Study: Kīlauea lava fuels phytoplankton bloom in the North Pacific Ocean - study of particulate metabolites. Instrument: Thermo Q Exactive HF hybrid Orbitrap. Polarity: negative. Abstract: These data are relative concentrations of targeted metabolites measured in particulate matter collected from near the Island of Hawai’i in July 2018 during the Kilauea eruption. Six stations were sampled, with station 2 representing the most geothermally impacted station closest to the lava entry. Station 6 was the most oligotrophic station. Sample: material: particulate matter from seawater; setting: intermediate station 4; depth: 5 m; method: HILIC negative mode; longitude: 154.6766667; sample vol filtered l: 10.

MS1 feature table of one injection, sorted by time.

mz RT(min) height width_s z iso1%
241.1082 2.29 1.7e5 5 - -
187.0970 2.29 1.6e5 8 - -
199.0972 2.29 1.6e5 11 - -
297.1347 2.29 1.4e5 7 - -
239.0925 2.29 1.4e5 13 - -
171.0658 2.29 1.2e5 15 - -
113.0597 2.29 1.1e5 4 - -
213.1131 2.29 1.1e5 4 - -
301.2025 2.29 1.1e5 4 - -
137.0599 2.29 1.1e5 13 - -
61.0049 2.29 1.0e5 6 - -
139.0392 2.29 9.7e4 9 - -
313.1299 2.29 9.3e4 7 - -
167.0706 2.29 8.6e4 9 - -
299.1503 2.29 8.2e4 7 - -
99.0441 2.29 8.1e4 8 - -
265.1481 2.29 6.3e4 10 - -
121.0649 2.29 5.8e4 7 - -
143.0706 2.30 2.1e5 5 - -
60.9672 2.30 2.0e5 19 - -
185.0815 2.30 1.7e5 8 - -
183.0658 2.30 1.5e5 5 - -
309.1015 2.30 1.5e5 4 - -
173.0814 2.30 1.3e5 3 - -
125.0598 2.30 1.3e5 4 - -
197.0818 2.30 1.3e5 9 - -
107.0492 2.30 1.2e5 17 - -
227.0926 2.30 1.1e5 14 - -
271.1191 2.30 9.8e4 8 - -
309.1350 2.30 9.7e4 4 - -
187.0608 2.30 8.7e4 5 - -
181.0864 2.30 8.0e4 6 - -
223.0977 2.30 5.9e4 8 - -
257.1762 2.32 3.4e5 4 - -
61.0169 2.32 2.9e5 11 - -
179.0708 2.32 1.5e5 11 - -
135.0806 2.32 1.2e5 6 - -
115.0391 2.32 9.8e4 10 - -
201.0767 2.32 6.6e4 16 - -
169.0080 2.33 2.6e5 13 - -
61.0269 2.33 2.2e5 27 - -
89.0233 2.33 1.0e5 24 - -
226.1085 2.33 8.4e4 8 - -
201.1243 2.33 7.0e4 6 - -
240.8709 2.35 2.7e5 16 - -
238.8701 2.35 2.1e5 17 - -
239.8714 2.35 1.5e5 9 - -
227.7643 2.35 1.4e5 25 - -
242.8732 2.35 1.3e5 15 - -
236.8706 2.35 1.1e5 16 - -
60.8694 2.37 3.5e5 16 - -
237.8712 2.37 2.0e5 15 - -
234.8722 2.37 1.9e5 13 - -
132.9834 2.37 1.1e5 15 - -
124.9904 2.37 1.0e5 13 - -
143.0341 2.37 8.4e4 8 - -
159.1019 2.38 1.5e5 11 - -
272.8837 2.38 1.4e5 33 - -
256.0862 2.38 1.2e5 71 - -
76.9902 2.38 9.9e4 65 - -
75.9934 2.40 1.0e5 20 - -
98.0237 2.40 1.0e5 26 - -
250.1452 2.43 7.9e4 25 - -
61.0170 2.44 1.1e5 6 - -
164.0347 2.44 1.1e5 39 - -
327.1205 2.44 7.0e4 8 - -
348.8698 2.44 5.9e4 10 - -
169.0976 2.46 2.6e5 94 - -
206.0464 2.46 9.2e4 9 - -
277.1450 2.46 5.3e4 8 - -
199.0972 2.49 9.5e4 8 - -
117.0398 2.49 4.9e4 8 - -
156.9431 2.52 6.7e4 12 - -
129.0912 2.52 6.3e4 11 - -
195.9055 2.54 2.3e5 40 - -
226.0721 2.54 1.4e5 26 - -
235.9538 2.54 9.5e4 22 - -
60.9569 2.55 1.9e5 18 - -
117.9277 2.57 2.7e5 97 - -
235.1213 2.57 1.4e5 17 - -
240.0879 2.57 1.2e5 27 - -
86.0236 2.57 6.4e4 13 - -
113.0234 2.57 6.4e4 10 - -
151.0393 2.58 7.0e4 16 - -
107.0352 2.60 2.5e5 5 - -
132.0557 2.60 1.3e5 8 - -
174.9541 2.60 1.1e5 31 - -
115.0391 2.60 8.6e4 8 - -
124.9905 2.60 7.4e4 9 - -
366.0353 2.60 5.4e4 5 - -
258.0987 2.62 2.0e5 32 - -
137.0263 2.62 7.1e4 7 - -
87.0076 2.62 6.9e4 42 - -
206.1629 2.63 5.9e4 11 - -
60.8694 2.65 3.6e5 7 - -
60.9740 2.65 1.1e5 24 - -
192.9109 2.65 7.6e4 8 - -
61.0096 2.68 1.3e5 32 - -
60.9741 2.68 1.1e5 6 - -
338.9098 2.68 7.8e4 22 - -
